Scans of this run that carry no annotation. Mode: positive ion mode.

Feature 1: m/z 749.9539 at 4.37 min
small peaks at m/z 201.1623; 208.0622; 339.2672; 466.2825; 467.2819; 483.2958; 500.3011.
mid-size peaks at m/z 482.2910.
big peaks at m/z 464.2814; 465.2858.

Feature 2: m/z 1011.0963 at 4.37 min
small peaks at m/z 462.2630; 480.2759.
mid-size peaks at m/z 466.2823; 483.2965; 500.3038; 523.2878.
big peaks at m/z 464.2820; 465.2855; 482.2906; 522.2864.

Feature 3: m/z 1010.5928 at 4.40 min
small peaks at m/z 462.2657; 498.2876.
mid-size peaks at m/z 466.2834; 483.2943; 500.3037; 523.2894.
big peaks at m/z 464.2815; 465.2832; 482.2927; 522.2856.

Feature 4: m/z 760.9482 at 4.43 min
small peaks at m/z 487.2683; 505.2772.
mid-size peaks at m/z 466.2862; 482.2932; 486.2644; 504.2739; 523.2896.
big peaks at m/z 464.2815; 465.2858; 522.2850.

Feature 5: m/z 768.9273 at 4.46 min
small peaks at m/z 208.0646; 339.2635; 466.2852; 482.2891; 486.2636; 502.2350; 504.2778.
mid-size peaks at m/z 522.2883.
big peaks at m/z 464.2811; 465.2863.

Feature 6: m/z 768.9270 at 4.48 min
small peaks at m/z 339.2685; 466.2840; 482.2956; 486.2654; 502.2297; 504.2659; 523.2950.
mid-size peaks at m/z 465.2880; 522.2906.
big peaks at m/z 464.2812.

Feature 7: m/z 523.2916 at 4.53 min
small peaks at m/z 149.0048; 150.0000; 201.1649; 361.2497; 488.2629; 505.2795.
mid-size peaks at m/z 487.2686; 504.2743.
big peaks at m/z 148.0026; 486.2643.

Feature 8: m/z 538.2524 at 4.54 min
small peaks at m/z 199.1158; 256.2069; 503.2099; 520.1823; 521.2166; 521.2463; 522.2394.
mid-size peaks at m/z 502.2303; 520.2439.
big peaks at m/z 538.2521.

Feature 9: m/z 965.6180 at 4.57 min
small peaks at m/z 522.2855.
mid-size peaks at m/z 337.2519; 431.2973; 448.3048; 465.2883; 466.3165.
big peaks at m/z 412.2836; 413.2862; 430.2958; 464.2811.

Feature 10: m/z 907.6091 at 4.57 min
small peaks at m/z 409.3134.
mid-size peaks at m/z 337.2506; 355.2808; 373.2907; 390.2989; 465.2838.
big peaks at m/z 354.2777; 372.2879; 408.3099; 464.2821.

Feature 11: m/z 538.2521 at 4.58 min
small peaks at m/z 148.0005; 181.1091; 300.1269; 459.2987; 502.1838; 502.2361; 503.2358; 521.2347.
mid-size peaks at m/z 520.2443.
big peaks at m/z 538.2517.

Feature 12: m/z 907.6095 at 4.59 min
small peaks at m/z 409.3092.
mid-size peaks at m/z 337.2520; 355.2790; 373.2902; 390.2999; 408.3091; 465.2842.
big peaks at m/z 354.2781; 372.2885; 464.2822.

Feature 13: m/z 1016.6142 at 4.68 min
small peaks at m/z 498.2884.
mid-size peaks at m/z 462.2667; 466.2812; 480.2802; 483.2939; 500.3039.
big peaks at m/z 464.2799; 465.2854; 482.2929; 522.2842.

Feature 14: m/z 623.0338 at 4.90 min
mid-size peaks at m/z 393.9706; 413.9804; 415.9725; 455.9903; 475.9971; 541.0078.
big peaks at m/z 477.9860; 540.0056; 558.0176; 623.0333.

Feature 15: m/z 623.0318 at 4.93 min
mid-size peaks at m/z 331.9553; 393.9689; 413.9767; 415.9682; 455.9881; 475.9950.
big peaks at m/z 477.9878; 540.0073; 558.0170; 623.0312.

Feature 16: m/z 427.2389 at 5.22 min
small peaks at m/z 160.0845; 162.0991; 284.1815; 383.1797.
mid-size peaks at m/z 232.1735; 283.1688.
big peaks at m/z 161.0955; 175.1122; 231.1743; 382.1802.

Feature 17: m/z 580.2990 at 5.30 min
small peaks at m/z 184.0726; 541.2706; 544.2715; 545.2781; 560.2563; 563.2883; 564.2914; 578.2801.
mid-size peaks at m/z 562.2870.
big peaks at m/z 580.2976.

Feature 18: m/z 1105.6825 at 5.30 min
mid-size peaks at m/z 508.3342; 524.3370; 528.3105; 547.3262; 562.3182.
big peaks at m/z 506.3288; 507.3307; 546.3224; 564.3317; 565.3365.

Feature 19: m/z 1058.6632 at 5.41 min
small peaks at m/z 201.1633; 381.3133; 459.3412; 463.2785; 504.3057; 508.3306; 525.3454.
mid-size peaks at m/z 524.3373.
big peaks at m/z 506.3287; 507.3327.

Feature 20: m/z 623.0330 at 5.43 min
mid-size peaks at m/z 393.9684; 413.9769; 415.9711; 455.9865; 475.9914; 541.0092.
big peaks at m/z 477.9898; 540.0056; 558.0193; 623.0325.

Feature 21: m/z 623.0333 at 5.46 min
mid-size peaks at m/z 331.9529; 393.9701; 415.9732; 455.9845; 475.9918; 541.0091.
big peaks at m/z 477.9895; 540.0057; 558.0157; 623.0329.

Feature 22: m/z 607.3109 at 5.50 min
small peaks at m/z 184.0728; 217.0314; 605.3534.
mid-size peaks at m/z 199.0215; 284.1744; 340.2351; 429.3315.
big peaks at m/z 137.0449; 283.1692; 339.2280.

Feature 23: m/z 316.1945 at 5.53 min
small peaks at m/z 145.0985; 147.1146; 149.0659; 173.1360; 203.1381; 231.0286; 256.0173.
mid-size peaks at m/z 220.1818.
big peaks at m/z 219.1738; 223.1693.

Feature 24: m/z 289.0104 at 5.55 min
small peaks at m/z 184.0727; 224.9781; 227.0436; 242.0426; 272.9845.
mid-size peaks at m/z 198.0378; 224.0402; 226.0494; 241.0455.
big peaks at m/z 225.0464.

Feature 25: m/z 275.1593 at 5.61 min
small peaks at m/z 189.0914; 216.0950; 217.0840; 256.1411; 261.1412.
mid-size peaks at m/z 175.0714; 231.1400; 255.1348.
big peaks at m/z 273.1490; 275.1600.

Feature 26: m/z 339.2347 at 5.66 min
mid-size peaks at m/z 119.0875; 121.0977; 124.9991; 133.0972; 147.1196; 175.1162; 284.1750; 337.2090.
big peaks at m/z 184.0744; 283.1702.

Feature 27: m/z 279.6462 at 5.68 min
small peaks at m/z 185.0742; 190.9599; 241.1003.
mid-size peaks at m/z 104.1039; 149.0104; 181.0259; 216.9759.
big peaks at m/z 124.9986; 184.0721; 240.0985.

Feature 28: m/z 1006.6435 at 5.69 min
small peaks at m/z 185.0767; 186.0791; 483.2572; 502.3227; 522.2819; 522.3394; 542.3187.
mid-size peaks at m/z 521.3424.
big peaks at m/z 184.0721; 520.3374.

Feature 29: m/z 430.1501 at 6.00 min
small peaks at m/z 121.0630; 165.9763; 176.0828; 178.0952; 184.9892; 191.1102.
mid-size peaks at m/z 177.0909; 183.9876; 248.1727.
big peaks at m/z 247.1685.

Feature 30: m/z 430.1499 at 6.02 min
small peaks at m/z 145.1038; 165.9761; 176.0809; 178.0949; 182.9816; 184.0724.
mid-size peaks at m/z 177.0887; 183.9892; 248.1679.
big peaks at m/z 247.1682.

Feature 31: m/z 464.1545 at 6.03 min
small peaks at m/z 147.1116; 162.1004; 176.1157; 184.0727; 382.1803.
mid-size peaks at m/z 232.1736; 313.1458.
big peaks at m/z 161.0953; 175.1100; 231.1738.

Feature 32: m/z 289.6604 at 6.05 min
mid-size peaks at m/z 181.0247; 216.9810; 240.0953; 257.0085; 270.9711.
big peaks at m/z 184.0724; 214.9412; 252.9605; 255.9998; 274.0112.

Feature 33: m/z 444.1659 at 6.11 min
small peaks at m/z 162.1013; 261.1774; 292.0360; 293.0436.
mid-size peaks at m/z 175.1105; 182.9807; 184.0734; 232.1723.
big peaks at m/z 161.0957; 231.1713.

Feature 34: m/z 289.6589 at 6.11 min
mid-size peaks at m/z 104.1043; 121.1023; 163.0912; 173.1383; 181.0288; 216.9804.
big peaks at m/z 184.0688; 240.0944; 256.0003; 270.9652.

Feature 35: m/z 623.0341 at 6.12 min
mid-size peaks at m/z 393.9674; 413.9757; 455.9860; 475.9926; 541.0101; 558.0225.
big peaks at m/z 184.0731; 477.9903; 540.0070; 623.0339.

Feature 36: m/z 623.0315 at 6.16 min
mid-size peaks at m/z 184.0720; 393.9691; 413.9770; 415.9746; 455.9904; 475.9929.
big peaks at m/z 477.9879; 540.0059; 558.0162; 623.0330.

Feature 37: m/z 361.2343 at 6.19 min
small peaks at m/z 175.0724; 191.1036; 212.0801; 229.0283; 283.1611.
mid-size peaks at m/z 105.0297; 163.0767; 184.0730; 329.2086.
big peaks at m/z 361.2342.

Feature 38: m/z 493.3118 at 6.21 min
small peaks at m/z 124.9969; 127.0334; 155.0635; 185.0771; 247.1685; 313.2672; 478.3287.
mid-size peaks at m/z 104.1060.
big peaks at m/z 184.0714; 493.3126.

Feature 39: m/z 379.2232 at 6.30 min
small peaks at m/z 283.1713; 350.1042.
mid-size peaks at m/z 184.0748; 210.1567; 287.1600; 349.0998.
big peaks at m/z 152.0176; 209.1543; 348.1017; 379.2200.

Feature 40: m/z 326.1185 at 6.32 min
small peaks at m/z 119.0833; 121.0632; 136.0191; 137.0943; 149.1296; 176.1142; 178.1326.
mid-size peaks at m/z 147.1142.
big peaks at m/z 175.1096; 177.1262.

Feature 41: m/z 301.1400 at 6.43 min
mid-size peaks at m/z 149.0125; 190.9602; 198.9721; 244.0240; 254.9922; 270.1524.
big peaks at m/z 104.1062; 184.0722; 216.9783; 228.9749.

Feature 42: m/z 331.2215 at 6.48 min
small peaks at m/z 160.0890; 162.0981; 201.0430; 261.1723; 272.1788.
mid-size peaks at m/z 175.1119; 231.1738; 313.2181.
big peaks at m/z 161.0937; 271.1643.

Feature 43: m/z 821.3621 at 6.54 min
small peaks at m/z 184.0733; 271.1663; 382.1834; 406.1624; 424.1756; 425.1761.
mid-size peaks at m/z 405.1673; 423.1772.
big peaks at m/z 404.1639; 422.1746.

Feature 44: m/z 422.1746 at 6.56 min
small peaks at m/z 184.0743; 248.1391; 271.1689; 365.0760; 406.1638.
mid-size peaks at m/z 405.1678; 420.2791; 422.1739.
big peaks at m/z 404.1630; 419.2769.

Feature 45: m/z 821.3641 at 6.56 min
small peaks at m/z 184.0263; 185.0716; 382.1846; 405.1648; 406.1546; 424.1766.
mid-size peaks at m/z 423.1815.
big peaks at m/z 184.0726; 404.1642; 422.1754.

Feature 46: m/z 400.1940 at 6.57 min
small peaks at m/z 105.0671; 162.0978; 176.1180; 184.0737.
mid-size peaks at m/z 147.1187; 232.1714; 311.2955.
big peaks at m/z 161.0958; 175.1118; 231.1737.

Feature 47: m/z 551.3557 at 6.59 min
small peaks at m/z 104.0984; 125.0003; 185.0730; 199.0969; 346.1476; 381.1933; 465.2346; 532.3758.
big peaks at m/z 184.0722; 551.3525.

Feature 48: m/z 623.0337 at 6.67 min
mid-size peaks at m/z 184.0739; 393.9706; 413.9738; 455.9895; 475.9911; 540.9999; 558.0134.
big peaks at m/z 477.9859; 540.0067; 623.0305.

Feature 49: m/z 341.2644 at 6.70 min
small peaks at m/z 261.1349.
mid-size peaks at m/z 175.1112; 191.1069; 231.1704; 270.1515; 283.1727; 339.1897.
big peaks at m/z 161.0962; 269.1503; 341.2675.

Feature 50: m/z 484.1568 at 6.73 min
small peaks at m/z 147.0517; 336.0828; 404.1640; 405.1661; 418.1505; 484.1577.
mid-size peaks at m/z 184.0721; 283.1721; 335.0875.
big peaks at m/z 334.0868.

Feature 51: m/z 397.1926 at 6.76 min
small peaks at m/z 152.0321; 176.0829; 184.0750; 244.1683; 395.2163; 397.1913.
mid-size peaks at m/z 151.0311; 177.0902; 248.1701.
big peaks at m/z 247.1690.

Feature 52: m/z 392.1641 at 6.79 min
small peaks at m/z 148.0912; 184.0740; 201.1305; 219.1697; 220.1790; 241.1377; 241.1620; 242.1602; 243.9946.
big peaks at m/z 392.1629.

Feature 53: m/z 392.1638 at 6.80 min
small peaks at m/z 184.0694; 220.1767; 241.1427; 243.1311; 244.0028; 332.0250; 333.1420; 339.1495.
mid-size peaks at m/z 219.1702.
big peaks at m/z 392.1648.

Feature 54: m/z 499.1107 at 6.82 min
small peaks at m/z 104.1075; 124.9981; 283.1678; 284.1747; 339.2335; 350.1019.
mid-size peaks at m/z 184.0722; 349.1047.
big peaks at m/z 348.0997; 499.1104.

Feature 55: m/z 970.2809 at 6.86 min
small peaks at m/z 175.1111; 327.1228; 328.1215; 478.1315; 479.1241; 500.1118.
mid-size peaks at m/z 348.1009; 477.1274.
big peaks at m/z 326.1195; 499.1106.

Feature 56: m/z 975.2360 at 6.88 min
small peaks at m/z 326.1209; 349.1054; 502.1120.
mid-size peaks at m/z 348.1019; 500.1138; 501.1101.
big peaks at m/z 499.1109.

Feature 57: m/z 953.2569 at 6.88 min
small peaks at m/z 175.0780; 176.1154; 328.1201; 477.1322; 477.2625; 499.1120.
mid-size peaks at m/z 175.1111; 184.0721; 327.1236.
big peaks at m/z 326.1206.

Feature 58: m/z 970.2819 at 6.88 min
small peaks at m/z 175.1109; 184.0717; 327.1245; 328.1190; 477.1318; 478.1366; 500.1175.
mid-size peaks at m/z 348.1014.
big peaks at m/z 326.1202; 499.1115.

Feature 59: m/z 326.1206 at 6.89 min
small peaks at m/z 105.0658; 119.0803; 121.1011; 148.1144; 157.0913; 177.1209; 193.1243.
mid-size peaks at m/z 176.1096.
big peaks at m/z 147.1151; 175.1121.

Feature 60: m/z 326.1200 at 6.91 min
small peaks at m/z 105.0676; 117.0658; 119.0836; 121.0994; 132.0923; 148.1195; 193.1159.
mid-size peaks at m/z 176.1152.
big peaks at m/z 147.1148; 175.1104.

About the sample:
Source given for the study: animalia
Acquired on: maXis
Preparation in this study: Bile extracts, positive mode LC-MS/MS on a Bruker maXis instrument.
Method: positive mode LC-MS/MS, maXis
Material: bile
Project: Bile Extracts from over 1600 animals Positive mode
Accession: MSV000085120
